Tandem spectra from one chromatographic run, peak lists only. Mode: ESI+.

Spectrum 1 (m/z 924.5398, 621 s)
922.005 (2), 700.359 (3), 590.184 (2), 476.284 (9), 475.275 (27), 474.265 (29), 473.263 (100), 457.226 (2), 373.179 (3), 339.291 (3), 209.015 (2), 159.093 (4), 134.982 (7), 129.101 (5)

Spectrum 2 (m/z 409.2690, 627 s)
343.219 (5), 237.058 (5), 171.027 (7), 170.027 (14), 169.026 (90), 163.904 (4), 155.007 (5), 141.952 (5), 139.013 (12), 137.988 (5), 124.976 (6), 115.006 (5), 112.999 (100), 111.083 (5)

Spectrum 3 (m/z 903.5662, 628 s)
475.282 (9), 435.284 (13), 434.274 (8), 433.270 (33), 342.305 (16), 341.353 (8), 341.304 (55), 340.291 (17), 339.288 (100), 187.035 (11), 173.133 (9), 170.033 (12), 169.025 (88), 112.999 (9)

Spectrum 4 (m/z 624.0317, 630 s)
624.033 (3), 622.029 (100), 558.014 (5), 540.006 (14), 477.988 (7), 475.995 (3), 455.987 (3), 415.972 (3), 413.976 (3), 393.969 (4), 331.952 (2)

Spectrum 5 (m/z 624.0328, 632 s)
624.032 (3), 622.029 (100), 558.015 (5), 540.006 (14), 477.989 (6), 475.993 (4), 455.987 (3), 415.971 (2), 413.976 (3), 393.969 (5), 331.953 (3)

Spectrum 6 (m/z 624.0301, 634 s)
624.035 (3), 622.029 (100), 558.016 (4), 540.004 (13), 477.988 (6), 475.990 (3), 455.985 (3), 415.974 (2), 413.976 (2), 393.969 (3), 331.952 (3)

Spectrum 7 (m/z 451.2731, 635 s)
342.300 (4), 341.298 (42), 340.286 (13), 339.284 (67), 187.033 (14), 177.164 (3), 170.026 (3), 169.023 (100), 149.128 (6), 135.114 (5), 123.115 (4), 112.998 (69), 109.098 (4), 95.083 (6)

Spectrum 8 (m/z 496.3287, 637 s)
465.227 (48), 365.294 (19), 342.369 (19), 341.297 (83), 339.282 (51), 317.008 (19), 304.971 (21), 212.992 (29), 184.071 (46), 169.020 (100), 112.997 (54), 109.098 (18), 104.108 (17), 98.981 (18)

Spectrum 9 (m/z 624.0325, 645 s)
624.030 (3), 622.029 (100), 558.018 (7), 541.005 (2), 540.004 (18), 477.986 (8), 475.992 (5), 455.985 (3), 415.971 (3), 413.974 (4), 393.969 (4), 351.957 (2), 331.953 (2)

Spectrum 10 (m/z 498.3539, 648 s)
465.231 (36), 463.210 (14), 434.165 (15), 342.305 (17), 341.302 (100), 340.294 (23), 339.287 (18), 250.861 (16), 187.032 (31), 184.071 (23), 169.025 (62), 156.966 (42), 140.068 (17), 112.999 (21)

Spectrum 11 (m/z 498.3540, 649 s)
367.191 (20), 343.309 (14), 342.306 (26), 341.302 (100), 339.284 (10), 212.988 (9), 187.035 (20), 184.073 (13), 169.024 (77), 156.964 (10), 142.946 (10), 140.066 (14), 113.002 (29), 104.141 (10)

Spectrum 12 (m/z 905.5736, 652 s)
475.269 (6), 473.260 (3), 436.285 (8), 435.277 (29), 433.263 (4), 342.300 (23), 341.299 (100), 340.289 (5), 339.283 (21), 267.263 (4), 187.033 (10), 170.026 (8), 169.023 (84), 112.997 (13)

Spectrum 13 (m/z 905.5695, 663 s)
475.269 (4), 436.281 (10), 435.280 (29), 343.304 (4), 343.190 (4), 342.303 (18), 341.298 (95), 339.283 (10), 267.261 (5), 187.033 (13), 171.027 (4), 170.026 (6), 169.023 (100), 112.998 (10)

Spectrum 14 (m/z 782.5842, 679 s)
782.580 (20), 780.568 (20), 723.509 (9), 721.499 (16), 600.513 (7), 599.513 (11), 598.498 (17), 597.495 (19), 579.547 (8), 575.513 (9), 497.281 (8), 184.077 (100), 146.985 (51), 125.000 (6)

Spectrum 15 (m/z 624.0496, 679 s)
624.049 (3), 622.044 (100), 558.030 (4), 540.018 (12), 477.999 (6), 476.005 (3), 413.990 (2), 393.980 (3)

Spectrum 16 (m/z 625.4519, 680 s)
623.049 (52), 622.044 (100), 558.029 (8), 541.024 (3), 540.019 (12), 478.001 (7), 476.004 (4), 455.997 (3), 415.981 (3), 413.986 (2), 393.981 (3), 351.965 (2), 331.961 (3), 289.950 (3)

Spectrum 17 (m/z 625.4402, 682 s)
623.035 (45), 622.117 (4), 622.033 (100), 558.020 (4), 541.011 (7), 540.011 (17), 478.984 (3), 477.996 (8), 475.994 (9), 455.990 (4), 393.973 (8), 331.955 (3), 311.947 (3), 289.947 (3)

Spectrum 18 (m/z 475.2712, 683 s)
475.272 (100), 473.254 (13), 457.263 (6), 381.287 (13), 367.312 (8), 363.170 (8), 342.302 (14), 341.299 (44), 251.039 (9), 209.013 (25), 176.985 (6), 169.022 (10), 134.980 (27), 123.112 (6)

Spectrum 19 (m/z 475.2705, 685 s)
475.269 (100), 473.251 (12), 457.254 (5), 381.291 (13), 367.313 (8), 363.279 (5), 363.168 (7), 342.300 (11), 341.297 (36), 251.043 (17), 209.014 (27), 169.025 (5), 134.979 (22), 112.997 (11)

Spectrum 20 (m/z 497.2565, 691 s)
497.255 (100), 495.238 (25), 466.234 (21), 465.229 (55), 463.214 (8), 341.301 (23), 339.285 (11), 236.080 (10), 212.986 (18), 169.024 (33), 156.961 (64), 140.064 (8), 124.935 (16), 112.997 (14)

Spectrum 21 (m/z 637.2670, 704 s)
637.267 (46), 583.213 (9), 582.209 (43), 581.206 (100), 526.153 (16), 525.149 (40), 470.090 (8), 469.087 (16), 394.064 (12), 393.061 (47), 338.006 (8), 337.001 (34), 239.032 (7), 147.108 (14)

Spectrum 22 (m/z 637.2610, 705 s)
637.262 (18), 583.207 (6), 582.205 (37), 581.202 (100), 526.146 (9), 525.141 (39), 469.082 (6), 393.059 (36), 338.003 (6), 337.000 (28), 295.086 (5), 239.030 (5), 189.150 (4), 147.108 (9)

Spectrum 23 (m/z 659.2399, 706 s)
659.242 (100), 616.499 (6), 616.152 (6), 527.816 (7), 513.330 (7), 413.161 (6), 341.283 (9), 339.133 (7), 336.153 (13), 291.214 (6), 254.075 (7), 201.072 (6), 141.060 (6), 110.066 (6)

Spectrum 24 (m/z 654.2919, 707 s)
638.271 (47), 637.267 (43), 616.142 (17), 583.213 (25), 582.210 (29), 581.207 (100), 525.148 (28), 393.061 (42), 382.885 (16), 353.257 (15), 337.007 (30), 209.101 (15), 198.081 (16), 147.105 (24)

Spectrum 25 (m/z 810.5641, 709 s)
810.558 (14), 750.575 (8), 603.504 (9), 460.721 (9), 448.246 (9), 435.701 (8), 410.135 (8), 403.152 (9), 341.284 (9), 212.936 (11), 207.986 (10), 184.065 (100), 146.978 (19), 129.096 (12)

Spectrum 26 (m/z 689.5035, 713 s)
689.507 (100), 687.470 (7), 519.259 (7), 467.316 (7), 351.235 (7), 338.913 (8), 241.075 (7), 240.909 (8), 224.045 (8), 204.136 (9), 186.891 (7), 184.070 (15), 156.073 (7), 120.079 (11)

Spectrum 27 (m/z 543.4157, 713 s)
543.416 (100), 530.636 (9), 402.128 (9), 352.698 (8), 315.161 (10), 299.969 (8), 258.794 (9), 238.914 (9), 206.929 (9), 192.951 (8), 185.885 (8), 184.983 (11), 184.883 (8), 159.076 (8)

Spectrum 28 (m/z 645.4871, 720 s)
645.489 (100), 583.203 (9), 427.148 (10), 324.814 (10), 310.165 (16), 277.206 (9), 235.897 (10), 227.015 (9), 217.037 (10), 206.051 (10), 205.082 (11), 201.164 (10), 176.976 (9), 174.037 (9)

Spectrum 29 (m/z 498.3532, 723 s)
466.237 (37), 465.231 (26), 341.301 (100), 339.293 (26), 313.268 (28), 229.002 (29), 209.018 (28), 196.941 (27), 176.974 (28), 169.027 (37), 156.960 (42), 141.983 (31), 118.089 (28), 113.000 (55)

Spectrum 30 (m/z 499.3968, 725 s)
499.398 (100), 497.277 (21), 441.218 (10), 437.169 (7), 342.311 (17), 341.305 (10), 339.291 (9), 335.184 (7), 268.808 (7), 234.080 (7), 225.910 (8), 187.039 (7), 181.124 (7), 169.030 (8)

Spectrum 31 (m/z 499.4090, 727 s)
499.410 (100), 497.284 (28), 465.245 (15), 441.225 (10), 369.342 (10), 341.309 (18), 322.824 (8), 314.284 (8), 301.232 (10), 285.282 (11), 245.074 (8), 209.033 (10), 169.029 (12), 156.965 (14)

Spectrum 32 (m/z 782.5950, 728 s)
782.597 (24), 780.577 (9), 724.525 (7), 723.517 (13), 722.499 (6), 721.503 (6), 600.525 (7), 599.519 (26), 597.510 (8), 578.535 (5), 577.538 (16), 185.080 (5), 184.079 (100), 146.986 (44)

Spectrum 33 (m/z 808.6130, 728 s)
808.611 (42), 806.598 (11), 751.541 (10), 750.535 (17), 749.534 (33), 747.528 (9), 627.545 (14), 626.544 (18), 625.541 (28), 603.560 (17), 601.538 (13), 443.271 (9), 184.079 (100), 146.987 (65)

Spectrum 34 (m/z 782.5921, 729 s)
782.592 (16), 780.574 (5), 724.516 (10), 723.516 (13), 722.499 (5), 721.505 (4), 600.520 (5), 599.519 (19), 578.539 (5), 577.534 (8), 497.290 (5), 185.079 (7), 184.079 (100), 146.986 (39)

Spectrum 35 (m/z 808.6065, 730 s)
808.603 (18), 806.594 (11), 751.540 (7), 750.540 (14), 749.541 (19), 626.538 (13), 625.532 (37), 623.515 (11), 603.553 (13), 208.003 (8), 185.081 (7), 184.078 (100), 164.996 (6), 146.987 (47)

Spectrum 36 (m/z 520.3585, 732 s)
470.133 (16), 459.241 (14), 456.162 (13), 419.237 (33), 364.177 (22), 363.175 (100), 310.018 (14), 308.976 (13), 307.111 (74), 294.992 (13), 282.951 (16), 251.046 (17), 198.853 (14), 184.072 (23)

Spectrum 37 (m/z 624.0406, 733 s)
624.041 (3), 622.036 (100), 558.022 (5), 541.012 (2), 540.010 (15), 477.994 (7), 475.997 (4), 455.991 (4), 415.974 (3), 393.973 (4), 331.956 (4), 289.944 (2)

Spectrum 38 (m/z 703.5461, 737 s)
703.544 (100), 531.398 (9), 477.402 (9), 373.244 (11), 364.265 (13), 338.199 (31), 313.278 (16), 283.041 (9), 270.289 (9), 250.259 (9), 184.077 (24), 177.123 (10), 110.076 (11), 107.087 (11)

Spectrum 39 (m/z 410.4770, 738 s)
410.479 (100), 394.420 (10), 341.241 (12), 336.203 (11), 321.679 (10), 242.287 (11), 212.051 (10), 206.090 (10), 199.016 (12), 184.079 (11), 169.030 (37), 113.004 (24), 105.076 (10), 95.088 (10)

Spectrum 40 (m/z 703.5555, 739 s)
703.559 (100), 663.556 (13), 339.206 (11), 338.199 (10), 337.182 (9), 284.820 (9), 226.161 (10), 188.018 (10), 187.014 (10), 184.080 (21), 141.975 (10), 137.990 (9), 131.992 (9), 115.052 (9)

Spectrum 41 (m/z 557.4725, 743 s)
557.474 (100), 498.225 (11), 445.302 (11), 346.029 (9), 341.315 (15), 322.314 (10), 226.931 (10), 211.222 (10), 159.092 (10), 158.971 (10), 131.016 (11), 128.023 (10), 113.007 (11), 112.079 (11)

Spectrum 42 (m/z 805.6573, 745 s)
805.658 (100), 802.630 (14), 688.890 (12), 626.557 (14), 625.563 (14), 438.241 (12), 385.304 (11), 298.148 (12), 184.086 (35), 184.026 (12), 158.976 (14), 155.095 (13), 146.994 (23), 137.153 (12)

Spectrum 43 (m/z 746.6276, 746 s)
606.592 (26), 605.593 (53), 604.573 (14), 555.453 (13), 453.270 (9), 384.992 (11), 384.236 (12), 341.208 (13), 243.162 (9), 185.091 (15), 184.085 (100), 156.975 (10), 151.164 (9), 76.888 (9)

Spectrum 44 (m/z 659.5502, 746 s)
659.552 (100), 555.458 (14), 428.952 (12), 427.977 (16), 406.138 (12), 337.280 (12), 332.231 (12), 302.155 (11), 265.135 (16), 262.191 (14), 238.081 (11), 215.008 (11), 170.141 (13), 136.070 (27)

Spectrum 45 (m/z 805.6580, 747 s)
805.667 (100), 781.880 (10), 750.570 (25), 715.621 (10), 625.558 (22), 605.586 (10), 603.571 (21), 473.243 (10), 472.059 (10), 429.926 (11), 184.086 (47), 169.110 (10), 163.925 (10), 116.081 (11)

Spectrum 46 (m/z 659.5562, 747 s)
659.558 (100), 614.290 (11), 396.044 (11), 385.188 (12), 327.269 (11), 326.816 (11), 315.022 (12), 311.177 (13), 310.872 (12), 292.992 (13), 269.286 (11), 152.068 (12), 141.112 (12), 117.145 (13)

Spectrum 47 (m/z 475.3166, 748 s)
475.316 (100), 473.295 (41), 413.311 (17), 381.333 (17), 364.204 (21), 363.204 (24), 342.338 (21), 341.330 (61), 307.133 (42), 252.072 (22), 251.065 (45), 209.032 (18), 163.162 (17), 134.993 (53)

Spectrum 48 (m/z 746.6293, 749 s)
655.117 (9), 617.518 (9), 606.597 (12), 605.591 (43), 485.386 (8), 465.784 (9), 448.359 (8), 381.340 (9), 308.320 (12), 184.086 (100), 156.103 (9), 149.148 (9), 145.028 (8), 125.007 (9)

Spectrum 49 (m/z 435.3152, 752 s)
278.809 (7), 213.064 (7), 185.020 (12), 175.168 (8), 170.038 (11), 169.036 (84), 151.029 (8), 145.029 (7), 125.007 (7), 114.013 (7), 113.006 (100), 109.109 (7), 107.974 (7), 98.994 (7)

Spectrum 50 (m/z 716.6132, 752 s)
538.569 (11), 537.540 (9), 536.536 (21), 520.536 (12), 518.526 (26), 507.531 (14), 506.532 (14), 283.301 (8), 282.303 (17), 272.274 (9), 265.289 (34), 264.286 (100), 252.285 (20), 184.087 (24)

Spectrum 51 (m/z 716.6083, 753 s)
698.595 (6), 538.549 (7), 537.536 (8), 536.532 (23), 519.526 (8), 518.522 (24), 507.529 (6), 506.519 (12), 282.293 (26), 272.274 (6), 265.287 (16), 264.283 (100), 252.282 (19), 184.083 (21)

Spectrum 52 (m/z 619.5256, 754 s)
558.050 (23), 541.039 (8), 540.037 (100), 478.017 (28), 476.022 (14), 456.012 (15), 415.997 (8), 413.999 (19), 393.994 (24), 373.981 (6), 353.980 (8), 339.267 (8), 331.973 (13), 204.984 (7)

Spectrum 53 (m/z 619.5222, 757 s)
619.520 (13), 558.048 (39), 541.041 (10), 540.033 (100), 478.014 (28), 476.018 (29), 458.008 (8), 456.011 (11), 415.990 (16), 414.001 (13), 393.992 (15), 339.267 (14), 331.968 (15), 289.958 (9)

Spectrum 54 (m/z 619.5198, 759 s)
619.519 (18), 617.509 (17), 558.047 (43), 540.033 (100), 478.014 (45), 476.018 (28), 456.009 (26), 415.990 (23), 413.994 (15), 393.988 (24), 339.266 (24), 331.968 (12), 291.949 (13), 186.970 (11)

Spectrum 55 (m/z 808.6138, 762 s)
808.614 (8), 749.535 (11), 626.540 (9), 625.536 (13), 603.553 (6), 576.297 (4), 458.714 (4), 405.364 (4), 208.004 (6), 185.081 (12), 184.079 (100), 146.988 (21), 135.175 (4), 125.003 (6)

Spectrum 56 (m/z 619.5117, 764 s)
619.509 (31), 558.036 (54), 541.028 (11), 540.026 (100), 478.004 (34), 476.010 (26), 456.001 (23), 415.984 (18), 413.991 (13), 393.984 (22), 351.974 (12), 339.261 (23), 331.967 (13), 289.954 (12)

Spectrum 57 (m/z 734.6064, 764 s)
650.975 (2), 496.359 (3), 473.179 (2), 449.118 (2), 392.009 (2), 333.301 (2), 320.880 (2), 308.318 (2), 200.969 (2), 186.086 (3), 185.085 (13), 184.082 (100), 140.069 (2), 104.114 (2)

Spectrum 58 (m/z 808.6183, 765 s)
808.627 (18), 750.542 (9), 749.541 (15), 625.543 (13), 623.526 (6), 604.563 (6), 603.573 (6), 443.283 (6), 361.291 (7), 208.010 (7), 185.083 (8), 184.082 (100), 156.198 (6), 146.988 (26)

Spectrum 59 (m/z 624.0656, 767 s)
624.067 (2), 622.060 (100), 558.046 (3), 541.034 (4), 540.033 (16), 478.012 (7), 476.017 (4), 456.010 (3), 415.994 (4), 413.996 (4), 393.988 (6)

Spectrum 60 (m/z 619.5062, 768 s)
619.510 (15), 558.031 (23), 541.021 (9), 540.023 (100), 478.003 (24), 476.009 (16), 455.998 (15), 415.983 (25), 413.985 (14), 411.996 (10), 393.979 (34), 351.972 (14), 339.257 (15), 331.963 (19)

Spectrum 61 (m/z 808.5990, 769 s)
808.596 (18), 750.543 (7), 749.528 (13), 626.536 (12), 625.613 (7), 625.529 (15), 604.546 (14), 603.547 (7), 185.080 (8), 184.076 (100), 146.985 (25), 125.005 (11), 120.970 (8), 96.096 (6)

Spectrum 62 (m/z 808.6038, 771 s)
808.606 (7), 751.542 (8), 750.535 (8), 749.534 (18), 627.532 (6), 626.539 (11), 625.529 (19), 604.546 (6), 603.547 (10), 377.046 (6), 267.269 (7), 207.998 (7), 184.077 (100), 146.984 (23)

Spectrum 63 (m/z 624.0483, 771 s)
624.048 (3), 622.044 (100), 558.030 (4), 541.025 (2), 540.017 (14), 478.000 (6), 476.006 (5), 455.998 (3), 413.983 (2), 393.981 (5), 351.968 (2), 331.963 (3), 289.951 (2), 287.957 (2)

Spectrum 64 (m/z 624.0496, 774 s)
624.048 (5), 622.046 (100), 558.031 (7), 540.019 (14), 478.000 (8), 476.005 (4), 455.997 (3), 415.985 (3), 413.987 (3), 393.980 (5), 351.969 (2), 331.962 (2)

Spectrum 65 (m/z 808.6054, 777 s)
808.604 (27), 750.536 (7), 749.523 (9), 626.541 (6), 625.534 (22), 623.521 (5), 605.561 (7), 603.550 (9), 337.277 (6), 208.002 (8), 184.107 (8), 184.078 (100), 146.985 (18), 101.005 (5)

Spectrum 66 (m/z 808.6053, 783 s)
808.603 (11), 806.597 (6), 794.617 (4), 751.523 (4), 749.530 (12), 626.547 (4), 625.530 (14), 604.546 (4), 603.558 (6), 497.267 (4), 258.926 (4), 208.000 (5), 184.078 (100), 146.987 (12)

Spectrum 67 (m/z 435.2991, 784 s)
323.217 (11), 220.906 (11), 203.906 (14), 184.988 (11), 184.896 (17), 170.034 (19), 169.054 (19), 169.030 (100), 162.911 (15), 155.009 (10), 143.022 (12), 140.008 (12), 135.120 (10), 113.002 (85)

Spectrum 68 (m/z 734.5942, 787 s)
732.592 (15), 731.586 (15), 590.586 (5), 378.262 (6), 351.914 (5), 310.249 (4), 305.961 (5), 264.904 (5), 193.130 (5), 185.083 (25), 184.077 (100), 156.966 (5), 104.108 (5), 98.992 (7)

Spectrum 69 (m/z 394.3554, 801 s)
394.357 (100), 349.303 (6), 324.272 (7), 323.272 (9), 200.863 (6), 195.187 (6), 173.927 (6), 158.997 (8), 153.001 (6), 135.118 (6), 134.098 (17), 126.972 (6), 123.117 (7), 121.105 (7)

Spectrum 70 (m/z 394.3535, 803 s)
394.354 (100), 324.273 (1), 323.264 (8), 322.259 (4), 282.230 (1), 201.008 (1), 199.004 (1), 167.032 (1), 135.103 (2), 134.098 (17), 133.090 (1), 119.085 (1), 106.067 (1), 94.068 (1)

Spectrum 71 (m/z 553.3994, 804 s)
553.398 (42), 551.472 (9), 550.636 (9), 510.493 (10), 352.059 (9), 315.182 (14), 314.192 (24), 313.183 (100), 300.290 (10), 255.951 (9), 252.961 (9), 223.960 (10), 187.038 (9), 184.890 (16)

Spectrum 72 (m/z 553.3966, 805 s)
553.397 (39), 550.633 (15), 406.214 (10), 353.345 (10), 315.183 (15), 314.187 (15), 313.184 (100), 302.156 (9), 300.293 (12), 282.284 (19), 270.121 (10), 263.198 (19), 256.270 (12), 119.089 (9)

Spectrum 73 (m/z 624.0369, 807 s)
624.038 (4), 622.034 (100), 558.022 (7), 540.009 (14), 477.994 (7), 475.991 (6), 455.995 (3), 415.973 (3), 413.977 (3), 393.970 (5), 331.956 (3)

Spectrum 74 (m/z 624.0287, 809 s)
624.033 (4), 622.025 (100), 558.012 (5), 541.006 (3), 540.002 (14), 477.985 (7), 475.988 (4), 455.983 (3), 415.973 (3), 413.970 (3), 393.967 (4), 331.950 (3), 289.943 (2)

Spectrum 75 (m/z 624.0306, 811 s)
624.029 (4), 622.025 (100), 558.014 (4), 540.002 (16), 477.983 (4), 475.987 (5), 455.984 (4), 415.971 (3), 413.973 (3), 393.969 (3), 331.948 (3), 269.935 (2)

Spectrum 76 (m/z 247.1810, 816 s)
203.068 (11), 190.098 (8), 189.126 (9), 188.087 (9), 184.046 (11), 165.123 (16), 164.921 (11), 149.097 (8), 148.095 (44), 134.963 (8), 124.094 (100), 117.963 (8), 107.064 (19), 100.963 (10)

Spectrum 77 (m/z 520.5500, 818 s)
419.269 (11), 363.206 (10), 307.138 (10), 282.300 (29), 265.289 (19), 264.289 (100), 256.283 (10), 254.313 (6), 253.288 (9), 252.286 (18), 252.064 (6), 250.273 (22), 230.911 (6), 136.877 (6)

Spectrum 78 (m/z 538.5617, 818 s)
520.548 (2), 283.305 (3), 282.302 (19), 266.294 (2), 265.292 (20), 264.289 (100), 256.283 (3), 253.293 (4), 252.287 (13)

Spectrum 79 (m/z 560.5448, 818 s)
560.546 (100), 423.306 (10), 411.173 (10), 377.354 (9), 361.203 (11), 351.302 (8), 302.830 (10), 293.228 (10), 286.884 (11), 231.123 (12), 209.035 (8), 191.156 (8), 180.894 (10), 177.128 (10)

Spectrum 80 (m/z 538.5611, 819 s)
521.548 (2), 520.553 (4), 283.304 (4), 282.301 (14), 266.293 (3), 265.292 (22), 264.289 (100), 256.285 (3), 252.287 (13)

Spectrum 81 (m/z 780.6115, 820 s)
780.614 (21), 722.543 (7), 721.534 (14), 599.538 (5), 597.531 (15), 577.557 (5), 465.280 (6), 386.303 (9), 284.837 (5), 185.122 (4), 184.088 (100), 148.000 (5), 146.991 (13), 139.859 (4)

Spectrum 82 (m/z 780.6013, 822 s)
780.597 (19), 721.531 (10), 598.530 (12), 597.520 (22), 576.535 (8), 575.542 (8), 524.348 (9), 465.340 (6), 313.137 (8), 297.964 (6), 185.087 (7), 184.084 (100), 146.989 (34), 95.089 (8)

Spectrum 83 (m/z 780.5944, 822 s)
780.594 (21), 723.522 (7), 599.529 (13), 598.520 (13), 597.520 (14), 575.533 (17), 465.315 (7), 392.318 (7), 359.338 (8), 240.250 (8), 184.083 (100), 146.989 (42), 127.126 (7), 93.075 (8)

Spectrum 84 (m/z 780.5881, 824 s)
780.589 (26), 722.513 (23), 721.500 (31), 598.520 (20), 597.512 (19), 575.521 (12), 389.327 (9), 387.305 (10), 380.789 (9), 263.254 (10), 262.113 (13), 184.081 (100), 146.989 (36), 125.006 (9)

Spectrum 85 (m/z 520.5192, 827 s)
475.394 (3), 420.251 (4), 307.112 (6), 283.289 (3), 282.285 (20), 266.278 (4), 265.276 (28), 264.273 (100), 256.269 (3), 254.288 (3), 253.272 (4), 252.273 (7), 226.018 (3), 95.087 (3)

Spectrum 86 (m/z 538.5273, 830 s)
520.513 (2), 283.286 (4), 282.282 (16), 265.275 (18), 264.272 (100), 252.271 (14)

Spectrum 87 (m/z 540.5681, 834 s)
540.573 (4), 523.559 (7), 522.555 (17), 302.331 (3), 285.320 (6), 284.312 (19), 283.300 (3), 282.297 (12), 267.297 (3), 266.296 (15), 265.287 (25), 264.285 (100), 256.279 (12), 252.284 (12)

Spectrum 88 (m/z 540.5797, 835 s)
524.587 (8), 523.573 (12), 522.564 (30), 303.335 (7), 284.317 (25), 282.303 (24), 266.305 (21), 265.294 (39), 264.331 (8), 264.291 (100), 256.282 (23), 253.292 (11), 252.288 (30), 91.065 (9)

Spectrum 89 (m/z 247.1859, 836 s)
203.092 (12), 189.128 (17), 184.045 (9), 179.170 (10), 178.115 (9), 165.125 (26), 149.103 (11), 149.084 (9), 149.045 (13), 148.099 (32), 125.098 (8), 124.096 (100), 121.038 (10), 107.069 (9)

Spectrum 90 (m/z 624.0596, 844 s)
624.054 (4), 622.055 (100), 558.039 (7), 541.030 (4), 540.028 (16), 479.015 (3), 478.008 (6), 476.010 (5), 456.003 (4), 415.992 (4), 413.993 (3), 393.982 (2), 331.965 (4), 291.951 (2)

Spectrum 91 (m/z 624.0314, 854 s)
624.032 (6), 622.029 (100), 558.018 (6), 541.009 (4), 540.004 (30), 478.999 (3), 477.989 (5), 475.991 (5), 455.990 (4), 415.964 (5), 413.977 (4), 395.968 (5), 331.949 (4), 291.938 (3)

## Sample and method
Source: Homo sapiens
Acquired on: maXis
Preparation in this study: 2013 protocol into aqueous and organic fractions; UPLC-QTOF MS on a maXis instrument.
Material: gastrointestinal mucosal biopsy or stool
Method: aqueous extract, maXis
Study: Human dataset
MassIVE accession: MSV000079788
